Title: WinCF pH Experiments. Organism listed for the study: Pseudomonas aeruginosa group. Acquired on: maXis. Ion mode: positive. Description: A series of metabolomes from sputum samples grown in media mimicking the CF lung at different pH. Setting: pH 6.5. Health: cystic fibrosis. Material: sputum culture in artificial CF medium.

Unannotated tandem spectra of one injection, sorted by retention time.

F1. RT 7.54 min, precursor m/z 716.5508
|Product m/z|Relative|
|---:|---:|
|133.086|30|
|141.160|6|
|161.119|6|
|177.110|15|
|184.073|100|
|197.226|7|
|221.134|8|
|285.279|6|
|329.303|17|
|339.282|7|
|415.260|5|
|575.498|7|
|577.519|26|
|578.523|6|

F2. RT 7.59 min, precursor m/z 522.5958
|Product m/z|Relative|
|---:|---:|
|80.104|9|
|124.105|10|
|147.116|10|
|155.011|15|
|156.015|10|
|175.111|9|
|184.075|30|
|196.076|10|
|265.141|9|
|345.204|9|
|383.351|12|
|384.349|10|
|425.405|19|
|522.597|100|

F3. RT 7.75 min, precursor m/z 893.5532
|Product m/z|Relative|
|---:|---:|
|184.075|8|
|274.093|7|
|292.101|8|
|303.967|9|
|309.086|7|
|313.177|100|
|313.236|10|
|314.179|16|
|331.192|20|
|364.342|9|
|593.242|7|
|620.570|7|
|669.403|7|
|769.618|7|

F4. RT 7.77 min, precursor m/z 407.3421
|Product m/z|Relative|
|---:|---:|
|166.064|3|
|184.075|15|
|185.072|3|
|195.122|3|
|212.143|3|
|244.212|3|
|251.040|3|
|264.268|10|
|268.299|3|
|277.218|3|
|307.815|3|
|318.281|3|
|349.270|3|
|407.342|100|

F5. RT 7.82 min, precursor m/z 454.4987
|Product m/z|Relative|
|---:|---:|
|104.874|15|
|131.074|17|
|211.154|15|
|226.253|25|
|254.291|33|
|258.277|20|
|282.310|22|
|335.884|15|
|347.257|15|
|382.341|18|
|397.338|16|
|436.481|28|
|437.133|15|
|454.494|100|

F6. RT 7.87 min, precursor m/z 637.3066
|Product m/z|Relative|
|---:|---:|
|163.015|13|
|184.071|13|
|189.157|13|
|337.026|21|
|339.295|12|
|373.256|12|
|393.085|34|
|525.179|54|
|526.182|31|
|535.385|14|
|581.239|100|
|582.248|44|
|583.246|23|
|637.306|45|

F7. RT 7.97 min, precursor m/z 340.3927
|Product m/z|Relative|
|---:|---:|
|105.069|17|
|107.083|17|
|115.054|12|
|124.999|10|
|137.132|15|
|145.084|11|
|151.075|12|
|184.068|11|
|187.096|12|
|196.176|12|
|257.098|10|
|292.097|15|
|322.344|12|
|340.393|100|

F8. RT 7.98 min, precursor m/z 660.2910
|Product m/z|Relative|
|---:|---:|
|172.112|32|
|175.134|33|
|184.075|38|
|186.080|33|
|333.306|29|
|347.209|29|
|367.368|38|
|377.325|29|
|380.265|29|
|445.329|34|
|503.505|40|
|520.514|82|
|640.313|37|
|660.282|100|

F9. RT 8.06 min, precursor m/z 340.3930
|Product m/z|Relative|
|---:|---:|
|125.005|10|
|135.117|12|
|136.117|7|
|137.095|10|
|151.088|7|
|165.077|8|
|195.075|7|
|231.164|7|
|240.224|8|
|244.257|8|
|249.100|6|
|259.276|7|
|281.124|7|
|340.393|100|

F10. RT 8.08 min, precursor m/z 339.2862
|Product m/z|Relative|
|---:|---:|
|91.052|48|
|93.072|48|
|105.068|48|
|109.103|71|
|119.097|59|
|123.084|66|
|135.110|42|
|152.113|48|
|157.163|61|
|184.174|45|
|239.138|45|
|257.248|45|
|296.332|100|
|331.227|50|

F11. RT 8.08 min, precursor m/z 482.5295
|Product m/z|Relative|
|---:|---:|
|105.035|12|
|144.111|14|
|167.829|10|
|201.056|11|
|227.257|9|
|254.284|18|
|258.278|10|
|262.065|10|
|286.358|9|
|291.263|9|
|316.684|12|
|389.382|10|
|464.512|14|
|482.529|100|

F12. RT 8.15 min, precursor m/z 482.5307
|Product m/z|Relative|
|---:|---:|
|114.086|19|
|155.012|22|
|200.059|20|
|201.067|20|
|210.110|21|
|254.282|52|
|255.291|37|
|258.278|25|
|264.297|18|
|267.265|19|
|341.312|38|
|384.288|18|
|464.524|22|
|482.530|100|

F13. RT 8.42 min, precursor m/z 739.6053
|Product m/z|Relative|
|---:|---:|
|184.073|45|
|185.078|15|
|186.077|8|
|381.297|100|
|382.299|22|
|383.301|4|
|385.232|24|
|600.525|5|

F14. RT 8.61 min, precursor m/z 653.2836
|Product m/z|Relative|
|---:|---:|
|197.004|11|
|241.938|13|
|264.271|17|
|329.100|46|
|385.159|20|
|409.061|28|
|480.413|11|
|485.089|13|
|541.157|57|
|542.167|15|
|597.221|100|
|598.220|23|
|599.227|18|
|653.280|47|

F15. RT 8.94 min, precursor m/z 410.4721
|Product m/z|Relative|
|---:|---:|
|111.043|9|
|116.020|6|
|125.069|6|
|141.927|5|
|158.191|6|
|163.151|7|
|184.074|19|
|185.079|6|
|186.219|7|
|188.229|6|
|264.267|12|
|265.270|7|
|294.086|6|
|410.472|100|

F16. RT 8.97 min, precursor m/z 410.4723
|Product m/z|Relative|
|---:|---:|
|105.072|5|
|109.098|8|
|136.115|6|
|158.186|6|
|184.074|12|
|185.090|4|
|186.219|11|
|243.285|5|
|270.315|5|
|273.262|5|
|292.302|5|
|341.379|5|
|408.385|5|
|410.473|100|

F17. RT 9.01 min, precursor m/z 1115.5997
|Product m/z|Relative|
|---:|---:|
|227.177|12|
|287.236|13|
|373.278|12|
|404.342|12|
|436.481|14|
|473.326|37|
|474.320|60|
|475.316|18|
|495.299|100|
|496.302|46|
|497.291|21|
|643.290|55|
|644.271|17|
|676.534|13|

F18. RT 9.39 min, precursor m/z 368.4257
|Product m/z|Relative|
|---:|---:|
|121.103|16|
|125.095|11|
|158.964|8|
|167.101|11|
|173.097|11|
|184.075|9|
|213.112|10|
|243.114|11|
|264.278|11|
|268.267|8|
|322.262|15|
|324.327|12|
|366.375|12|
|368.427|100|

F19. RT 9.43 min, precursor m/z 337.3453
|Product m/z|Relative|
|---:|---:|
|93.085|95|
|97.029|56|
|119.084|62|
|126.095|50|
|139.040|70|
|172.089|57|
|189.113|50|
|193.123|60|
|227.126|52|
|270.276|44|
|284.295|59|
|293.162|85|
|296.142|100|
|320.341|50|

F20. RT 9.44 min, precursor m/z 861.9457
|Product m/z|Relative|
|---:|---:|
|133.109|13|
|184.076|28|
|264.269|48|
|282.281|21|
|441.296|24|
|502.494|13|
|510.560|26|
|511.565|15|
|520.507|79|
|521.515|48|
|522.595|100|
|523.599|31|
|524.607|17|
|844.624|22|

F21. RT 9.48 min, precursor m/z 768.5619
|Product m/z|Relative|
|---:|---:|
|63.052|7|
|164.007|31|
|184.073|100|
|185.077|7|
|275.217|6|
|341.294|7|
|605.561|8|
|625.517|8|
|627.549|8|
|709.515|11|
|710.505|6|
|711.513|6|
|711.525|6|
|766.547|7|

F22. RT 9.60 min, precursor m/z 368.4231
|Product m/z|Relative|
|---:|---:|
|133.103|15|
|144.137|12|
|145.151|13|
|149.132|12|
|158.153|15|
|175.148|12|
|185.084|13|
|200.203|15|
|228.227|12|
|241.153|13|
|256.878|15|
|279.916|14|
|323.916|16|
|368.423|100|

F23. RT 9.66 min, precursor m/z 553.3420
|Product m/z|Relative|
|---:|---:|
|215.197|9|
|235.135|8|
|254.244|8|
|254.282|9|
|268.304|8|
|270.277|13|
|440.264|8|
|441.218|26|
|492.548|15|
|497.279|100|
|498.283|50|
|499.288|16|
|550.629|23|
|551.630|21|

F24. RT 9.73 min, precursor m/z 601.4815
|Product m/z|Relative|
|---:|---:|
|124.086|21|
|149.129|17|
|151.144|14|
|166.169|17|
|211.244|14|
|321.238|100|
|322.241|17|
|334.236|14|
|481.524|14|
|523.610|14|
|557.483|16|
|599.471|20|
|599.623|15|
|601.481|96|

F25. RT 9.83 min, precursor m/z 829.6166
|Product m/z|Relative|
|---:|---:|
|166.096|5|
|184.074|100|
|184.114|7|
|185.075|13|
|186.088|10|
|278.043|5|
|349.227|8|
|361.278|7|
|472.352|7|
|510.558|6|
|522.593|9|
|523.594|9|
|652.622|16|
|829.619|19|

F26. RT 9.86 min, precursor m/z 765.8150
|Product m/z|Relative|
|---:|---:|
|120.964|10|
|164.008|32|
|184.073|100|
|185.076|30|
|186.078|9|
|288.192|19|
|480.514|87|
|481.521|25|
|482.522|11|
|510.567|9|
|627.538|46|
|628.541|10|
|709.516|8|
|763.604|11|

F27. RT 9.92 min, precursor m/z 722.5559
|Product m/z|Relative|
|---:|---:|
|184.073|100|
|184.097|10|
|185.078|20|
|242.102|10|
|266.979|10|
|406.348|10|
|510.555|12|
|542.362|13|
|542.495|16|
|578.526|12|
|666.478|31|
|681.480|11|
|719.530|11|
|722.559|64|

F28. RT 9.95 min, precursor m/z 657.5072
|Product m/z|Relative|
|---:|---:|
|121.101|16|
|123.091|13|
|139.104|14|
|162.102|16|
|176.120|15|
|181.208|20|
|196.157|13|
|224.859|14|
|233.222|13|
|291.168|18|
|336.402|13|
|654.479|14|
|655.480|36|
|657.506|100|

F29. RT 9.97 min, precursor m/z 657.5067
|Product m/z|Relative|
|---:|---:|
|93.076|14|
|107.086|11|
|124.086|20|
|169.049|17|
|176.129|10|
|178.098|21|
|249.108|11|
|264.266|20|
|407.358|13|
|568.354|11|
|654.467|12|
|655.531|13|
|655.600|13|
|657.507|100|

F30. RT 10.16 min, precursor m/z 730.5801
|Product m/z|Relative|
|---:|---:|
|124.085|8|
|184.073|100|
|252.269|12|
|264.270|40|
|267.301|9|
|268.265|8|
|282.299|8|
|283.338|10|
|308.175|9|
|339.291|16|
|462.322|8|
|532.506|16|
|550.526|10|
|591.571|12|
